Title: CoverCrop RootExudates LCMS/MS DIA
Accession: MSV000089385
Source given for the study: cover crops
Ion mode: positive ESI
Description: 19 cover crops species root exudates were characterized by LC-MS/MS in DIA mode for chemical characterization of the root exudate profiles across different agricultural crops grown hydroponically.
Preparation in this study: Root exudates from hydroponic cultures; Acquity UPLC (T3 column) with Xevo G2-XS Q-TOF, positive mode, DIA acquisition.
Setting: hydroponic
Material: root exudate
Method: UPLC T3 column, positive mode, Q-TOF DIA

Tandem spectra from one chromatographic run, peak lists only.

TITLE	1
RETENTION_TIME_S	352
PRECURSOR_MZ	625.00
Product m/z, Abund
84.960, 267
98.984, 341
112.112, 532
114.092, 292
149.024, 811
207.066, 680
221.076, 250
229.048, 1000
244.207, 310
246.244, 699
252.176, 255
265.108, 264
299.112, 225
363.142, 398
435.127, 667
463.289, 318
464.260, 739
464.762, 283
475.252, 275
479.154, 249
507.315, 296
519.278, 657

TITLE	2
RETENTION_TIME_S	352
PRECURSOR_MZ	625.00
Product m/z, Abund
84.960, 337
98.985, 463
112.113, 637
114.091, 335
149.024, 1000
201.048, 271
207.066, 726
221.075, 280
229.048, 782
246.243, 424
252.175, 292
265.108, 297
279.095, 259
363.142, 642
435.127, 483
463.288, 312
464.259, 624
464.762, 247
475.254, 317
507.315, 323
519.278, 757
558.427, 250

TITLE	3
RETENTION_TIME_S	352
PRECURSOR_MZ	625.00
Product m/z, Abund
84.960, 307
98.984, 401
112.112, 650
114.092, 349
149.024, 1000
201.048, 261
207.066, 660
229.048, 465
252.175, 312
265.108, 300
279.095, 282
299.111, 205
363.142, 794
413.216, 207
435.127, 222
463.288, 339
464.259, 429
475.252, 272
479.154, 265
507.314, 339
519.279, 832
558.427, 313

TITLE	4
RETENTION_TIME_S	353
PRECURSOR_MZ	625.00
Product m/z, Abund
84.960, 257
98.984, 219
112.113, 556
114.092, 271
133.088, 229
149.024, 1000
201.047, 287
207.066, 562
229.048, 295
240.175, 192
252.176, 234
265.108, 300
279.095, 268
363.142, 785
403.101, 220
413.215, 209
463.288, 287
464.260, 229
479.155, 277
507.313, 311
519.279, 873
558.427, 241

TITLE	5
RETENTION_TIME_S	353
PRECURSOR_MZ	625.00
Product m/z, Abund
84.960, 258
112.113, 512
114.091, 268
121.029, 183
133.087, 229
149.024, 1000
201.047, 228
207.066, 542
229.048, 259
240.176, 203
252.176, 245
265.108, 277
279.094, 237
363.142, 810
403.101, 307
413.216, 179
463.288, 248
464.262, 216
479.156, 232
507.313, 284
519.278, 871
520.282, 223

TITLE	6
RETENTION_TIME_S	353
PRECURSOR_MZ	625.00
Product m/z, Abund
84.960, 250
112.113, 503
114.092, 294
133.087, 263
149.024, 1000
201.047, 177
207.066, 593
229.049, 276
240.175, 236
252.176, 198
265.108, 238
279.095, 224
363.143, 770
389.248, 178
403.101, 344
463.289, 222
464.260, 325
475.251, 180
479.156, 194
507.313, 273
519.279, 847
520.284, 184

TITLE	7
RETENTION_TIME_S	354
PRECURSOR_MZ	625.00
Product m/z, Abund
84.960, 272
112.113, 534
114.092, 302
133.087, 277
149.024, 1000
201.048, 245
207.066, 572
229.048, 326
240.176, 295
252.175, 206
265.108, 221
279.095, 242
363.143, 688
389.247, 247
403.101, 396
463.289, 229
464.261, 691
464.762, 237
501.278, 251
507.314, 284
519.279, 786
563.304, 391

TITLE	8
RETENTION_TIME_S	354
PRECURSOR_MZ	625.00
Product m/z, Abund
84.960, 258
112.112, 538
114.092, 302
133.087, 306
149.024, 884
201.047, 238
207.066, 622
229.048, 348
240.177, 297
265.109, 227
279.094, 257
363.143, 495
389.247, 368
403.100, 444
463.287, 229
464.259, 1000
464.761, 419
501.277, 285
507.314, 304
519.278, 612
563.305, 868
564.310, 253

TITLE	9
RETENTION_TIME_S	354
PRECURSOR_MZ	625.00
Product m/z, Abund
84.961, 194
112.112, 385
114.092, 204
133.087, 199
149.024, 603
201.046, 158
207.066, 431
229.048, 285
240.176, 177
279.094, 162
363.143, 206
389.246, 260
397.127, 161
403.100, 344
454.242, 223
464.260, 849
464.761, 364
501.277, 176
507.313, 184
519.278, 312
563.305, 1000
564.308, 227

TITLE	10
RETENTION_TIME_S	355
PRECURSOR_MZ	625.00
Product m/z, Abund
84.960, 138
112.112, 274
114.092, 163
133.087, 130
149.024, 488
201.048, 128
207.066, 351
215.129, 136
229.048, 249
279.094, 146
389.246, 220
397.127, 138
403.101, 350
406.305, 134
454.242, 277
464.260, 748
464.761, 291
507.315, 148
519.279, 179
557.164, 249
563.305, 1000
564.308, 252

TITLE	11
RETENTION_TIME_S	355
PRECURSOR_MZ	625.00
Product m/z, Abund
84.960, 152
112.113, 287
114.092, 163
149.024, 621
201.047, 127
207.066, 432
215.130, 131
229.048, 323
279.095, 137
389.248, 192
397.127, 179
403.101, 456
406.304, 176
454.241, 408
464.259, 656
464.761, 244
507.314, 157
519.279, 161
557.164, 628
558.168, 162
563.304, 1000
564.308, 259

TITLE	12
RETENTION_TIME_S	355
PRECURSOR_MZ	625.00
Product m/z, Abund
84.960, 144
112.113, 285
114.092, 159
149.024, 682
207.066, 450
229.048, 389
279.095, 128
363.142, 127
389.250, 170
397.127, 179
403.100, 533
406.304, 148
454.241, 403
464.260, 407
464.761, 166
486.271, 129
507.314, 146
519.277, 179
557.164, 1000
558.167, 249
563.304, 634
564.308, 165

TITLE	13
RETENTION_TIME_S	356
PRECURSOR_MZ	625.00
Product m/z, Abund
84.960, 110
112.113, 213
114.091, 110
135.081, 124
149.024, 540
201.048, 90
207.066, 357
229.048, 281
279.095, 102
363.145, 135
389.251, 140
397.127, 103
403.101, 392
451.185, 146
454.242, 221
464.260, 162
486.273, 161
507.314, 107
519.279, 162
557.164, 1000
558.168, 260
563.305, 238

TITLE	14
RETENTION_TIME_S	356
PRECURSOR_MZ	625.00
Product m/z, Abund
84.960, 77
112.113, 153
114.092, 90
135.081, 93
149.024, 369
201.048, 78
207.066, 230
229.048, 155
279.094, 71
317.184, 86
347.270, 70
363.142, 114
389.251, 121
403.100, 227
451.184, 182
454.241, 80
486.272, 143
507.313, 89
519.278, 136
557.164, 1000
558.167, 251
563.305, 65

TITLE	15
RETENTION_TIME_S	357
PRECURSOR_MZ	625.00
Product m/z, Abund
84.960, 62
112.113, 122
114.092, 65
135.081, 71
149.024, 243
201.048, 68
207.066, 154
229.048, 87
234.113, 58
279.095, 63
317.184, 88
347.271, 58
363.142, 95
389.250, 102
403.101, 134
421.307, 67
451.185, 216
486.272, 107
507.314, 68
519.280, 131
557.164, 1000
558.167, 259

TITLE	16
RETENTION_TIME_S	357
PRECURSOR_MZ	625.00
Product m/z, Abund
112.113, 92
114.092, 56
135.082, 47
149.024, 166
207.067, 107
229.048, 61
234.114, 55
317.184, 56
347.270, 53
363.144, 72
389.251, 90
403.101, 75
421.307, 71
451.185, 198
452.189, 50
475.253, 50
486.274, 55
507.315, 55
519.279, 105
557.164, 1000
558.167, 260
559.170, 56

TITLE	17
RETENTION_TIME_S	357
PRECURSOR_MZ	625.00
Product m/z, Abund
84.960, 38
112.113, 83
114.092, 42
149.024, 139
207.066, 84
229.048, 48
234.114, 42
317.184, 45
347.270, 40
363.144, 61
389.252, 91
403.101, 68
421.307, 65
451.185, 155
452.189, 37
475.254, 51
507.313, 46
513.139, 38
519.278, 81
557.164, 1000
558.167, 266
559.171, 54

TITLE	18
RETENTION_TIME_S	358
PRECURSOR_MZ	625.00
Product m/z, Abund
84.960, 44
112.113, 83
114.092, 42
149.024, 156
201.047, 42
207.066, 96
229.048, 59
254.191, 37
279.094, 40
363.143, 52
389.252, 141
403.101, 87
421.307, 47
451.185, 120
475.254, 54
507.315, 47
513.138, 74
519.279, 69
557.164, 1000
558.167, 253
559.170, 49
563.305, 37

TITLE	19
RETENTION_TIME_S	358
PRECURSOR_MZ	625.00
Product m/z, Abund
84.960, 68
91.055, 55
112.113, 130
114.092, 72
149.024, 240
201.047, 55
207.066, 165
229.048, 110
254.191, 84
363.143, 65
389.252, 277
403.101, 161
451.185, 98
475.253, 62
486.274, 58
507.315, 78
513.138, 169
519.279, 64
551.342, 56
557.164, 1000
558.167, 268
563.304, 94

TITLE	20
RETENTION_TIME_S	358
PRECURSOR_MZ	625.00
Product m/z, Abund
84.960, 134
91.055, 115
112.113, 307
114.092, 156
149.024, 548
201.047, 120
207.067, 396
229.048, 288
254.191, 193
279.094, 121
389.252, 590
390.257, 115
403.102, 418
486.272, 214
507.315, 158
513.138, 536
514.143, 111
523.291, 134
551.341, 119
557.164, 1000
558.168, 246
563.305, 272

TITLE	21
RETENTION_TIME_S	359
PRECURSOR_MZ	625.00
Product m/z, Abund
84.960, 206
112.112, 452
114.092, 249
149.024, 775
201.047, 192
207.066, 578
229.048, 425
254.191, 258
279.094, 187
366.225, 244
389.251, 1000
390.256, 200
403.100, 603
486.272, 616
486.774, 279
507.314, 228
513.137, 958
514.140, 193
523.290, 288
551.339, 185
557.164, 620
563.304, 529

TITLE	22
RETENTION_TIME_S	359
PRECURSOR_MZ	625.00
Product m/z, Abund
84.960, 168
91.054, 153
112.113, 373
114.092, 195
149.024, 565
152.108, 153
184.074, 221
207.066, 437
229.048, 256
254.191, 155
279.094, 153
366.227, 356
389.251, 1000
390.256, 185
403.101, 381
486.272, 715
486.774, 278
507.314, 179
513.137, 689
523.290, 186
551.340, 173
563.303, 407

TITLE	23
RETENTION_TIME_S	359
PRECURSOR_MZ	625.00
Product m/z, Abund
84.960, 119
112.112, 248
114.092, 123
149.024, 278
152.108, 119
184.074, 168
207.066, 227
212.201, 128
229.048, 120
252.176, 119
366.225, 285
389.252, 1000
390.256, 206
403.102, 159
403.232, 118
486.272, 592
486.775, 251
507.315, 112
513.138, 304
519.278, 138
551.341, 126
563.305, 294

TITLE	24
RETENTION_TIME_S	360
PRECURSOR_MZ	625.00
Product m/z, Abund
84.960, 80
112.112, 172
114.092, 91
149.024, 162
184.074, 71
201.048, 62
207.066, 126
212.201, 121
252.176, 94
279.095, 64
366.226, 138
389.251, 1000
390.255, 186
403.230, 81
441.210, 79
486.271, 327
486.774, 141
507.314, 67
519.277, 128
551.341, 89
563.304, 220
607.331, 177

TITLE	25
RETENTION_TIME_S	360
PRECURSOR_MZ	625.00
Product m/z, Abund
84.960, 72
112.112, 158
114.092, 82
133.087, 62
149.024, 170
207.066, 114
212.201, 89
252.175, 86
279.095, 69
366.225, 66
389.251, 1000
390.255, 182
403.232, 75
441.210, 120
486.272, 169
486.775, 93
508.285, 67
519.278, 137
563.304, 250
564.307, 71
607.330, 289
608.333, 77

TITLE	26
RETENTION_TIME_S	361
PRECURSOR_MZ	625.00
Product m/z, Abund
84.960, 60
112.112, 150
114.092, 66
133.086, 60
149.024, 166
207.066, 114
212.201, 58
252.176, 82
389.251, 1000
390.254, 184
403.230, 59
441.210, 165
479.190, 60
486.271, 74
508.286, 80
509.200, 62
519.278, 121
551.340, 57
563.303, 295
564.307, 70
607.330, 377
608.333, 104

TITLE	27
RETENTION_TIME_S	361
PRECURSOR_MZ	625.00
Product m/z, Abund
84.960, 56
112.112, 141
114.091, 56
149.024, 160
207.066, 104
252.175, 63
389.251, 1000
390.255, 199
403.230, 54
424.173, 90
436.134, 66
441.209, 167
479.190, 66
508.286, 62
509.199, 77
519.279, 87
528.354, 55
563.304, 265
564.308, 70
601.190, 50
607.330, 352
608.333, 95

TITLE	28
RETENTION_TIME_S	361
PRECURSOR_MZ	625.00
Product m/z, Abund
84.960, 47
112.112, 139
114.092, 51
149.024, 131
207.066, 83
234.114, 60
259.218, 50
291.158, 45
389.251, 1000
390.254, 194
424.173, 167
436.135, 87
441.210, 146
479.191, 68
509.200, 59
519.279, 52
563.304, 200
564.307, 47
601.190, 177
602.193, 48
607.330, 212
608.334, 54

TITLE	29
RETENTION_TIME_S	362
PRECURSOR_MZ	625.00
Product m/z, Abund
84.960, 39
112.112, 138
114.091, 46
135.081, 44
149.024, 113
207.066, 72
234.113, 79
291.156, 49
305.221, 41
389.251, 1000
390.254, 193
424.173, 256
425.178, 60
436.134, 93
441.209, 108
453.212, 40
479.191, 39
519.277, 42
563.304, 129
601.189, 450
602.193, 127
607.330, 100

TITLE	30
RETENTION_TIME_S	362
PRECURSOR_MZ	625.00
Product m/z, Abund
91.054, 41
112.112, 121
135.080, 52
149.024, 110
207.066, 62
234.113, 111
266.174, 63
282.139, 39
291.157, 41
389.251, 1000
390.255, 185
408.311, 42
424.173, 344
425.177, 84
436.134, 73
441.210, 69
465.200, 45
563.304, 95
601.189, 881
602.193, 257
603.196, 58
607.330, 40

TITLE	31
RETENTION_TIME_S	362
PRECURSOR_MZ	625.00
Product m/z, Abund
91.055, 38
95.086, 35
107.086, 33
112.112, 80
135.081, 47
149.023, 73
180.175, 42
207.067, 41
234.113, 105
266.174, 74
282.138, 53
389.251, 749
390.254, 140
424.173, 308
425.177, 68
436.135, 36
465.200, 40
500.346, 33
563.304, 73
601.189, 1000
602.193, 280
603.195, 65

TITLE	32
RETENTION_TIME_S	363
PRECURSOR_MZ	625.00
Product m/z, Abund
91.055, 33
95.086, 31
107.086, 29
112.112, 54
135.081, 29
149.024, 54
180.176, 46
234.113, 69
266.173, 74
282.138, 58
389.251, 591
390.255, 112
424.174, 217
425.177, 51
465.201, 29
500.346, 31
563.304, 56
601.190, 1000
601.437, 34
602.193, 294
603.196, 67
617.164, 36

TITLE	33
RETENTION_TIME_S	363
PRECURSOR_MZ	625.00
Product m/z, Abund
81.070, 21
91.054, 22
95.086, 24
107.086, 22
112.112, 36
149.024, 41
180.175, 32
234.113, 35
266.173, 54
282.138, 40
389.251, 477
390.255, 91
424.174, 110
425.178, 27
500.346, 23
508.285, 33
563.303, 46
601.190, 1000
601.437, 36
602.193, 296
603.196, 69
617.164, 35

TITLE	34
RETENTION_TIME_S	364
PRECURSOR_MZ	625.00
Product m/z, Abund
112.112, 28
149.024, 38
266.174, 32
282.138, 21
389.252, 401
390.255, 76
424.174, 49
508.285, 39
563.304, 31
601.190, 1000
601.438, 38
602.194, 307
603.196, 71
617.164, 36

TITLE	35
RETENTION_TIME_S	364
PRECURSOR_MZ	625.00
Product m/z, Abund
112.113, 22
149.024, 39
389.252, 332
390.255, 62
508.285, 44
508.788, 21
563.304, 22
601.189, 1000
602.194, 259
603.197, 48
617.164, 35

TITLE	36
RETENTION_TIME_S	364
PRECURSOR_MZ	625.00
Product m/z, Abund
149.023, 32
283.061, 21
389.251, 259
390.255, 48
508.285, 42
601.191, 1000
602.194, 247
603.197, 41
617.164, 30

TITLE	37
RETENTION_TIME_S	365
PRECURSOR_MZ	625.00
Product m/z, Abund
112.112, 31
149.024, 45
225.055, 30
253.050, 26
283.061, 51
389.251, 362
390.256, 71
508.286, 54
508.788, 24
563.304, 21
601.190, 1000
601.437, 37
602.193, 294
603.196, 67
617.164, 34

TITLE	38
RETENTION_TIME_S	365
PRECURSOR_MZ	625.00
Product m/z, Abund
84.960, 27
112.112, 51
114.092, 29
149.024, 56
207.067, 30
222.128, 32
225.056, 70
253.050, 59
254.191, 33
279.094, 25
283.061, 118
389.252, 602
390.255, 107
479.191, 31
508.285, 62
563.304, 39
601.190, 1000
601.438, 26
602.193, 282
603.196, 63
603.279, 27
617.164, 30

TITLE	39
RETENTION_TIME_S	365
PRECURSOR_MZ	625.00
Product m/z, Abund
84.960, 53
112.112, 101
114.092, 59
149.024, 78
201.048, 48
207.067, 51
222.128, 64
225.055, 128
253.051, 113
283.061, 214
389.252, 1000
390.255, 192
441.211, 54
479.191, 64
508.284, 66
519.279, 69
551.339, 52
563.303, 86
601.190, 792
602.193, 228
603.280, 56
607.331, 64

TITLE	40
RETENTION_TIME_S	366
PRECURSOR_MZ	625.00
Product m/z, Abund
84.960, 59
112.112, 114
114.092, 63
149.024, 72
201.047, 52
207.066, 54
222.128, 94
225.056, 106
253.050, 83
279.095, 55
283.061, 186
389.252, 1000
390.255, 182
406.305, 61
441.210, 133
479.191, 76
519.278, 75
551.340, 55
563.305, 111
601.190, 318
602.194, 83
607.331, 95

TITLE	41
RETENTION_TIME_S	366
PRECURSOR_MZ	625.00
Product m/z, Abund
84.960, 68
112.112, 143
114.092, 87
149.024, 83
201.048, 63
207.067, 72
222.128, 148
225.055, 84
253.050, 61
283.061, 128
389.252, 1000
390.255, 179
406.304, 84
416.317, 77
441.210, 363
442.214, 75
479.192, 70
519.279, 99
551.339, 71
563.304, 144
601.190, 125
607.331, 111

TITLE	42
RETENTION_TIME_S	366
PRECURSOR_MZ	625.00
Product m/z, Abund
84.960, 108
112.112, 204
114.092, 113
149.024, 120
201.047, 89
207.066, 100
222.129, 172
259.218, 75
279.094, 86
283.061, 77
389.252, 1000
390.255, 197
406.305, 91
416.316, 203
441.210, 787
442.214, 164
453.209, 130
455.352, 77
519.278, 143
551.341, 97
563.305, 179
607.330, 145

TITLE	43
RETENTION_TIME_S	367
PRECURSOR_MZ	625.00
Product m/z, Abund
84.960, 106
112.113, 211
114.092, 121
149.024, 129
201.047, 94
207.066, 105
222.128, 128
259.218, 99
279.095, 100
389.251, 785
390.254, 153
416.316, 370
417.320, 98
433.278, 89
441.210, 1000
442.214, 210
453.210, 243
455.352, 153
519.278, 157
563.304, 149
607.329, 193
619.440, 150

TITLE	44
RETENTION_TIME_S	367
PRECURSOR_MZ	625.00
Product m/z, Abund
84.960, 115
112.113, 216
114.092, 135
149.023, 148
201.047, 111
207.067, 134
259.218, 118
279.093, 105
333.252, 142
389.251, 666
390.254, 125
416.316, 570
417.320, 144
433.278, 116
441.210, 1000
442.214, 203
453.211, 378
455.353, 212
519.278, 161
563.303, 168
607.330, 344
619.440, 282

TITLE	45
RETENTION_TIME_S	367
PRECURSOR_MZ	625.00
Product m/z, Abund
84.961, 178
112.113, 317
114.092, 163
149.024, 185
259.219, 151
333.253, 281
389.251, 621
416.317, 827
417.319, 221
433.276, 162
437.341, 156
441.211, 1000
442.214, 196
453.210, 645
455.353, 502
506.357, 212
519.279, 198
530.298, 208
563.305, 254
607.330, 681
608.334, 180
619.441, 407

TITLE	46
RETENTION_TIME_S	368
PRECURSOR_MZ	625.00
Product m/z, Abund
112.113, 264
149.024, 140
201.048, 138
207.066, 142
279.095, 145
333.252, 324
389.252, 412
416.317, 696
417.319, 174
433.276, 179
437.342, 268
441.211, 625
453.211, 619
455.353, 1000
456.357, 298
473.363, 353
506.357, 398
530.299, 271
563.305, 298
607.331, 818
608.334, 223
619.439, 329

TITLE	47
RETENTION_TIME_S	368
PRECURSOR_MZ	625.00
Product m/z, Abund
112.112, 137
333.252, 125
389.252, 149
416.316, 236
433.276, 87
437.342, 264
438.344, 72
441.210, 240
453.210, 206
455.352, 1000
456.356, 294
473.363, 410
474.366, 116
498.230, 68
506.356, 262
530.298, 172
530.800, 85
563.304, 173
607.330, 371
608.333, 104
613.373, 92
619.435, 120

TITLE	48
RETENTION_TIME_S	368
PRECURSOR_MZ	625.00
Product m/z, Abund
112.113, 84
333.252, 48
389.251, 65
416.317, 85
433.276, 60
437.342, 248
438.345, 72
441.210, 101
453.211, 69
455.352, 1000
456.356, 314
457.361, 58
473.363, 436
474.366, 130
498.230, 59
506.357, 168
530.299, 107
563.305, 99
607.331, 173
608.335, 49
613.373, 97
619.429, 68

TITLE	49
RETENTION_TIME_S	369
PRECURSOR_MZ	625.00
Product m/z, Abund
112.113, 62
389.251, 42
416.316, 31
425.342, 31
433.277, 45
437.342, 238
438.345, 78
441.210, 43
455.352, 1000
456.356, 308
457.361, 58
473.363, 428
474.366, 130
498.231, 55
506.357, 93
530.298, 60
563.304, 58
607.331, 90
608.336, 29
613.374, 98
614.377, 35
619.427, 55

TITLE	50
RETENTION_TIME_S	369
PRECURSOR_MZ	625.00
Product m/z, Abund
112.112, 58
389.251, 40
425.341, 31
433.277, 44
437.341, 257
438.345, 78
441.210, 24
455.352, 1000
456.355, 307
457.361, 64
473.362, 439
474.366, 139
475.372, 26
498.230, 55
506.356, 59
530.298, 45
563.302, 46
607.329, 79
608.333, 24
613.373, 100
614.376, 35
619.427, 60

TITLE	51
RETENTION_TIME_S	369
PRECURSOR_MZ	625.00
Product m/z, Abund
112.112, 74
389.251, 49
425.341, 30
433.276, 59
437.341, 247
438.345, 76
455.352, 1000
456.355, 305
457.361, 68
473.363, 422
474.367, 128
498.229, 61
498.732, 30
506.356, 32
530.299, 38
563.304, 45
607.329, 105
608.335, 32
613.373, 98
614.379, 34
619.432, 93
620.436, 32

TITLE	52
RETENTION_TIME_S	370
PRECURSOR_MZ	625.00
Product m/z, Abund
84.960, 46
112.112, 112
114.092, 49
149.024, 43
201.048, 49
279.095, 51
389.250, 79
433.277, 103
437.342, 254
438.344, 74
455.352, 1000
456.356, 296
457.362, 67
473.363, 421
474.366, 123
498.231, 75
563.306, 61
607.330, 189
608.335, 52
613.373, 100
619.436, 184
620.439, 57

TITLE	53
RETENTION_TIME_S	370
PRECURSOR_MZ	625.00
Product m/z, Abund
84.960, 103
112.112, 217
114.091, 104
149.024, 81
201.047, 101
279.094, 97
389.250, 138
407.240, 86
433.278, 224
437.341, 246
441.153, 82
455.352, 1000
456.355, 315
473.362, 405
474.366, 113
498.233, 102
563.305, 113
607.330, 338
608.334, 95
613.374, 97
619.438, 380
620.443, 132

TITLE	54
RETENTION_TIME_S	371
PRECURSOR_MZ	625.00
Product m/z, Abund
84.960, 266
112.113, 563
114.092, 292
149.024, 235
201.048, 242
207.067, 222
279.095, 221
364.211, 179
365.239, 206
389.250, 334
407.241, 220
433.278, 577
437.342, 250
441.153, 199
455.352, 1000
456.355, 281
473.363, 422
563.305, 180
607.329, 784
608.335, 223
619.439, 908
620.443, 312

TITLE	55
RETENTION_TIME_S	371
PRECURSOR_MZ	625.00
Product m/z, Abund
84.960, 349
91.054, 266
112.112, 743
114.092, 309
149.024, 304
201.047, 267
207.067, 270
265.108, 247
279.094, 301
329.137, 313
365.240, 365
389.250, 412
407.240, 287
433.277, 794
441.154, 214
455.353, 477
461.142, 280
563.305, 222
607.330, 1000
608.334, 272
619.439, 821
620.443, 271

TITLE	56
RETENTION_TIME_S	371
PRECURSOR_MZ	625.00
Product m/z, Abund
84.960, 335
91.054, 372
112.112, 658
114.091, 302
133.088, 250
149.024, 342
201.048, 312
207.066, 280
265.108, 316
279.094, 256
329.137, 852
365.240, 335
381.132, 569
389.251, 418
407.241, 301
433.277, 731
447.257, 228
461.143, 422
589.330, 227
607.331, 1000
608.334, 283
619.441, 475

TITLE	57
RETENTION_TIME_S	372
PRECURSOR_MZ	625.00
Product m/z, Abund
84.960, 201
91.054, 319
112.112, 334
114.092, 174
115.055, 152
128.063, 152
149.024, 184
207.066, 200
265.107, 232
279.094, 155
281.116, 165
329.137, 1000
330.141, 164
381.131, 771
382.136, 148
389.250, 242
407.240, 156
427.228, 181
433.277, 400
461.143, 376
552.311, 179
607.329, 491

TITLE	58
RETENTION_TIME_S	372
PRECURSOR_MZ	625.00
Product m/z, Abund
84.960, 110
91.054, 283
105.034, 109
112.112, 204
115.055, 120
128.062, 139
149.023, 122
155.086, 121
207.066, 140
265.107, 186
281.116, 145
329.136, 1000
330.140, 177
381.131, 836
382.135, 170
389.249, 158
427.228, 174
433.277, 261
461.142, 312
552.312, 184
563.304, 115
607.329, 239

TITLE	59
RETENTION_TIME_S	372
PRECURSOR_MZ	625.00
Product m/z, Abund
91.055, 284
105.034, 96
112.112, 139
115.055, 106
128.063, 123
141.070, 87
149.024, 84
155.086, 102
207.065, 103
265.108, 149
281.115, 103
329.136, 1000
330.140, 175
381.131, 830
382.135, 166
389.252, 103
427.229, 127
433.277, 159
461.143, 236
552.313, 160
563.305, 103
607.329, 127

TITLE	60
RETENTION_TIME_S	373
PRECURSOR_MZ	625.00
Product m/z, Abund
91.055, 251
105.034, 94
112.112, 111
115.055, 84
128.062, 108
141.070, 79
149.023, 67
152.062, 73
155.086, 106
207.066, 81
265.108, 124
329.136, 1000
330.140, 181
381.131, 821
382.135, 160
389.251, 77
427.230, 94
433.278, 118
461.143, 201
552.311, 139
563.304, 99
607.330, 84

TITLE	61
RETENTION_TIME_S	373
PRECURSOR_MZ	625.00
Product m/z, Abund
91.054, 241
105.034, 81
112.112, 92
115.055, 79
128.062, 95
141.070, 70
152.062, 73
155.086, 95
183.117, 59
207.066, 67
265.108, 98
269.083, 191
329.137, 1000
330.140, 179
381.131, 819
382.135, 165
389.251, 60
433.278, 90
461.143, 184
552.311, 98
563.305, 90
607.330, 81

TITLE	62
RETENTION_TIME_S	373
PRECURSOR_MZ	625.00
Product m/z, Abund
91.054, 241
105.034, 81
112.112, 98
115.054, 76
128.062, 99
141.070, 75
155.086, 90
237.056, 76
253.050, 73
254.057, 89
265.108, 88
269.081, 522
270.085, 93
329.136, 1000
330.140, 176
381.131, 830
382.134, 170
433.278, 95
461.142, 196
552.311, 69
563.305, 91
607.330, 96

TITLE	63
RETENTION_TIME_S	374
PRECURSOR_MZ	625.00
Product m/z, Abund
91.055, 182
112.113, 91
115.055, 69
128.062, 72
152.062, 64
197.060, 73
213.092, 136
226.063, 97
237.056, 148
253.050, 145
254.057, 172
265.109, 68
269.081, 1000
270.085, 159
329.136, 849
330.141, 146
381.132, 646
382.135, 130
433.277, 73
461.142, 178
563.305, 70
607.330, 97
